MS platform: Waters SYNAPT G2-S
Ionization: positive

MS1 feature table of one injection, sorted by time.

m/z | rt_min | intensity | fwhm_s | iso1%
170.081 | 6.30 | 5.7e2 | 10 | -
344.206 | 6.32 | 2.0e3 | 7 | 24
338.087 | 6.32 | 2.0e3 | 8 | 31
347.097 | 6.32 | 7.6e2 | 8 | -
162.054 | 6.32 | 7.3e2 | 5 | -
317.079 | 6.32 | 6.6e2 | 5 | -
157.097 | 6.34 | 1.5e3 | 14 | 17
526.175 | 6.34 | 1.4e3 | 5 | -
171.065 | 6.34 | 1.3e3 | 6 | -
547.105 | 6.34 | 1.0e3 | 6 | -
258.097 | 6.34 | 8.4e2 | 8 | -
531.130 | 6.34 | 8.4e2 | 6 | -
296.164 | 6.34 | 8.0e2 | 8 | -
176.091 | 6.34 | 6.1e2 | 7 | -
182.092 | 6.34 | 5.4e2 | 8 | -
172.097 | 6.34 | 4.8e2 | 16 | -
185.128 | 6.34 | 4.3e2 | 8 | -
295.165 | 6.35 | 2.0e3 | 8 | 21
251.138 | 6.35 | 1.7e3 | 18 | -
257.160 | 6.35 | 1.6e3 | 16 | 18
305.160 | 6.35 | 1.1e3 | 6 | -
219.047 | 6.35 | 1.0e3 | 6 | -
115.086 | 6.35 | 8.1e2 | 14 | -
196.096 | 6.35 | 7.3e2 | 20 | -
335.159 | 6.35 | 6.0e2 | 6 | -
199.118 | 6.35 | 5.7e2 | 10 | -
112.087 | 6.35 | 4.8e2 | 13 | -
195.075 | 6.35 | 4.5e2 | 9 | -
261.046 | 6.35 | 4.4e2 | 7 | -
428.190 | 6.35 | 4.3e2 | 3 | -
159.084 | 6.35 | 4.3e2 | 12 | -
212.091 | 6.37 | 1.0e3 | 12 | -
231.145 | 6.37 | 7.0e2 | 14 | -
138.054 | 6.37 | 5.2e2 | 25 | -
323.159 | 6.39 | 1.1e3 | 6 | 16
219.134 | 6.39 | 5.8e2 | 16 | -
406.130 | 6.39 | 5.2e2 | 12 | -
243.064 | 6.39 | 4.8e2 | 5 | -
271.060 | 6.39 | 4.5e2 | 9 | -
100.076 | 6.39 | 4.4e2 | 13 | -
406.195 | 6.39 | 4.2e2 | 5 | -
178.950 | 6.39 | 4.1e2 | 6 | -
358.197 | 6.39 | 4.1e2 | 15 | -
448.059 | 6.40 | 1.6e3 | 4 | 20
335.072 | 6.40 | 1.4e3 | 4 | -
410.104 | 6.40 | 1.4e3 | 4 | -
182.081 | 6.40 | 9.6e2 | 6 | -
326.180 | 6.40 | 9.5e2 | 10 | -
236.149 | 6.40 | 4.5e2 | 22 | -
307.078 | 6.42 | 1.7e3 | 5 | -
291.104 | 6.42 | 1.7e3 | 6 | -
432.085 | 6.42 | 1.7e3 | 5 | -
361.178 | 6.42 | 8.8e2 | 7 | -
113.071 | 6.42 | 6.0e2 | 13 | -
259.075 | 6.42 | 4.1e2 | 7 | -
116.070 | 6.44 | 1.2e3 | 42 | -
166.086 | 6.44 | 1.1e3 | 14 | 15
224.128 | 6.44 | 9.9e2 | 15 | -
175.119 | 6.44 | 9.7e2 | 14 | -
498.134 | 6.44 | 9.3e2 | 18 | -
158.092 | 6.44 | 7.6e2 | 15 | -
132.102 | 6.44 | 4.9e2 | 12 | -
311.122 | 6.44 | 4.2e2 | 5 | -
289.175 | 6.46 | 1.3e3 | 18 | -
342.190 | 6.46 | 8.4e2 | 7 | -
128.107 | 6.46 | 6.1e2 | 14 | -
458.471 | 6.46 | 5.4e2 | 33 | -
289.139 | 6.46 | 4.0e2 | 19 | -
283.127 | 6.48 | 9.2e2 | 8 | -
247.074 | 6.48 | 5.5e2 | 17 | -
169.061 | 6.48 | 5.4e2 | 15 | -
179.048 | 6.48 | 5.3e2 | 18 | -
332.090 | 6.48 | 5.2e2 | 9 | -
491.098 | 6.50 | 2.2e3 | 15 | 19
475.124 | 6.50 | 2.1e3 | 15 | 27
189.033 | 6.50 | 1.7e3 | 15 | -
276.154 | 6.50 | 9.1e2 | 6 | -
333.113 | 6.50 | 8.7e2 | 6 | -
338.170 | 6.50 | 7.9e2 | 6 | -
319.095 | 6.50 | 7.1e2 | 5 | -
172.060 | 6.50 | 5.8e2 | 12 | -
362.217 | 6.52 | 1.3e3 | 7 | -
149.026 | 6.52 | 1.3e3 | 9 | -
332.205 | 6.52 | 1.1e3 | 8 | -
547.104 | 6.52 | 9.4e2 | 6 | -
347.096 | 6.52 | 8.3e2 | 6 | -
166.053 | 6.52 | 8.3e2 | 16 | -
531.128 | 6.52 | 7.8e2 | 4 | -
378.110 | 6.52 | 5.6e2 | 15 | -
317.168 | 6.54 | 5.1e2 | 4 | -
394.123 | 6.54 | 4.7e2 | 3 | -
138.022 | 6.54 | 4.5e2 | 16 | -
242.083 | 6.54 | 4.2e2 | 6 | -
393.099 | 6.54 | 4.1e2 | 4 | -
244.129 | 6.55 | 1.4e3 | 9 | -
291.145 | 6.55 | 8.0e2 | 6 | -
281.112 | 6.55 | 7.1e2 | 16 | -
235.107 | 6.55 | 6.8e2 | 5 | -
343.161 | 6.55 | 4.5e2 | 18 | -
230.113 | 6.57 | 9.5e2 | 6 | -
